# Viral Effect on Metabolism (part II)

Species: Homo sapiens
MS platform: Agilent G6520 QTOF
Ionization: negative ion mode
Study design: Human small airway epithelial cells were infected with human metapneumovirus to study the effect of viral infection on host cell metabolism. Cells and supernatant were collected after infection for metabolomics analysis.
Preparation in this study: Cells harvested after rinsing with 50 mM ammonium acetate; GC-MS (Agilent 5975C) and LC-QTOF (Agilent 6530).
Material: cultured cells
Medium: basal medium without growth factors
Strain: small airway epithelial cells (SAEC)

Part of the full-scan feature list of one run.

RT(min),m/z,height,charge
8.24,371.071,5.7e3,-
8.41,205.018,1.0e4,1
8.44,982.992,5.2e4,1
8.44,1176.236,7.2e3,1
8.46,146.064,4.1e4,-
8.51,145.062,6.5e5,-
8.51,203.020,2.7e4,-
8.51,147.066,5.8e3,-
8.51,218.994,5.4e3,-
8.66,260.978,3.0e3,-
8.93,221.012,8.1e3,1
8.96,189.041,3.4e3,-
8.98,247.041,3.9e4,-
8.98,197.807,3.6e3,-
9.06,195.810,3.0e3,-
9.08,274.051,5.8e3,-
9.09,249.037,1.6e4,-
9.09,248.043,5.0e3,-
9.11,261.056,1.2e4,1
9.13,188.045,1.1e4,-
9.13,92.928,3.4e3,-
9.16,345.089,3.6e3,-
9.18,212.020,9.1e3,1
9.21,154.062,1.1e5,1
9.21,186.045,3.3e4,-
9.21,115.021,8.2e3,-
9.21,270.975,4.7e3,-
9.23,187.042,1.4e5,-
9.23,214.037,3.8e3,-
9.23,162.838,3.1e3,-
9.28,160.842,3.6e3,-
9.28,368.983,3.6e3,-
9.29,410.965,4.8e3,1
9.29,414.141,4.6e3,1
9.29,470.921,3.2e3,-
9.31,410.967,5.0e3,-
9.31,214.046,3.5e3,-
9.33,982.992,8.2e4,1
9.33,1033.988,3.2e4,1
9.33,955.971,2.6e4,1
9.33,1040.038,1.5e4,1
9.33,996.010,1.1e4,-
9.33,1176.235,7.9e3,1
9.33,405.069,5.0e3,-
9.33,940.003,4.9e3,-
9.33,357.001,3.0e3,-
9.34,355.004,1.1e4,-
9.34,202.052,4.4e3,-
9.38,311.024,8.9e3,1
9.39,353.008,1.5e4,1
9.39,613.087,9.2e3,1
9.39,419.084,6.4e3,-
9.39,288.985,4.2e3,-
9.39,299.045,3.0e3,-
9.39,573.100,3.0e3,-
9.39,629.061,3.0e3,1
9.43,309.081,6.3e3,-
9.44,295.049,1.4e5,1
9.44,392.159,2.3e4,1
9.44,131.046,6.8e3,1
9.44,571.103,4.8e3,-
9.46,513.144,2.0e4,1
9.49,297.046,5.2e4,1
9.49,615.085,7.5e3,-
9.49,831.183,3.1e3,-
9.49,218.102,3.0e3,-
9.51,515.143,4.4e3,1
9.54,497.171,4.9e5,1
9.54,475.189,3.1e5,1
9.54,555.129,3.1e4,1
9.56,773.225,9.4e3,1
9.56,478.188,7.2e3,-
9.58,1010.026,5.7e3,1
9.59,815.209,1.4e4,1
9.59,873.169,3.2e3,1
9.61,1075.292,4.5e3,1
9.63,758.254,2.5e4,-
9.63,317.032,8.5e3,-
9.63,1033.307,6.3e3,1
9.63,319.029,3.6e3,-
9.64,201.037,4.0e3,-
9.64,89.024,3.9e3,-
9.66,349.104,2.3e4,1
9.68,995.351,9.5e3,1
9.68,371.086,6.6e3,1
9.68,171.027,5.9e3,-
9.68,577.111,4.1e3,1
9.71,760.251,4.8e3,-
9.79,275.047,4.1e3,-
9.91,335.068,3.4e3,-
9.94,535.127,3.5e3,1
9.98,1019.332,1.2e4,-
9.98,909.378,3.4e3,1
10.06,411.201,4.0e3,1
10.13,757.252,7.9e4,-
10.13,779.233,2.0e4,-
10.13,1018.336,1.7e4,-
10.13,1040.317,3.7e3,-
10.14,237.091,2.6e6,1
10.14,759.250,1.6e4,-
10.14,649.300,8.0e3,-
10.14,433.183,6.1e3,-
10.14,337.052,3.6e3,-
10.16,521.151,6.7e3,1
10.16,648.194,4.9e3,-
10.16,1020.334,4.3e3,1
10.18,1017.333,4.0e4,-
10.18,579.173,1.0e4,-
10.19,319.094,9.9e4,1
10.19,1039.315,8.2e3,-
10.19,780.235,6.6e3,1
10.21,601.155,6.4e3,-
10.21,136.007,5.3e3,-
10.23,519.153,5.2e4,1
10.24,341.076,2.9e4,-
10.24,401.096,1.7e4,-
10.24,257.055,1.0e4,-
10.26,863.216,1.0e4,1
10.26,885.198,6.2e3,-
10.26,1123.298,5.2e3,-
10.26,131.082,3.8e3,-
10.28,1145.279,3.1e3,1
10.29,259.073,1.4e5,1
10.29,541.136,1.5e4,1
10.29,603.135,1.0e4,-
10.29,235.076,7.1e3,1
10.29,381.065,5.9e3,-
10.29,402.098,3.2e3,-
10.29,411.061,3.0e3,-
10.31,388.115,2.0e4,1
10.31,342.079,4.2e3,-
10.31,483.099,3.9e3,1
10.31,907.179,3.8e3,-
10.31,507.061,3.4e3,-
10.31,685.138,3.2e3,1
10.33,449.161,1.9e4,1
10.33,423.077,7.0e3,-
10.36,625.117,1.3e4,-
10.36,425.059,3.3e3,1
10.36,670.177,3.2e3,-
10.38,128.035,1.3e5,-
10.38,299.065,2.3e4,1
10.38,647.098,7.9e3,1
10.38,447.038,5.5e3,-
10.39,365.036,2.4e4,1
10.39,410.097,5.5e3,-
10.39,753.064,3.7e3,-
10.39,731.082,3.5e3,1
10.39,689.398,2.9e3,-
10.39,863.491,2.9e3,1
10.39,419.049,2.9e3,-
10.41,255.107,3.1e3,-
10.43,405.029,1.2e4,-
10.43,210.038,4.6e3,-
10.43,432.079,4.3e3,1
10.44,471.000,9.6e3,1
10.44,510.992,5.9e3,-
10.44,576.965,4.4e3,-
10.44,547.211,2.9e3,-
10.46,173.104,1.2e4,-
10.46,150.017,1.2e4,-
10.46,232.020,3.2e3,-
10.49,129.039,8.9e3,1
10.49,195.085,3.7e3,-
10.49,247.043,3.1e3,-
10.53,340.106,6.9e3,-
10.53,476.175,4.3e3,-
10.54,255.981,4.0e3,-
10.54,410.986,3.1e3,-
10.59,305.022,4.2e3,-
10.63,141.017,9.4e4,-
10.63,59.014,2.4e4,-
10.63,204.969,8.2e3,-
10.63,345.011,3.4e3,-
10.64,246.980,1.4e4,1
10.64,286.972,5.8e3,-
10.66,328.983,7.4e3,-
10.66,352.944,4.8e3,-
10.71,270.942,7.5e3,-
10.71,142.020,5.4e3,-
10.71,223.019,4.8e3,-
10.71,368.975,3.3e3,-
10.73,181.007,7.9e3,-
10.74,506.830,4.2e3,-
10.74,612.794,3.5e3,-
10.76,176.983,1.3e4,-
10.76,376.906,3.0e3,-
10.79,310.932,4.6e3,-
10.79,164.978,4.0e3,-
10.81,352.861,2.9e3,-
10.86,400.866,1.2e4,1
10.86,247.046,5.1e3,-
10.88,228.931,1.4e4,-
10.88,233.046,4.3e3,-
10.88,440.859,4.2e3,-
10.89,294.903,2.0e4,-
10.89,334.895,1.1e4,1
10.91,188.939,3.8e4,1
10.91,156.955,3.8e3,-
10.91,350.868,3.3e3,-
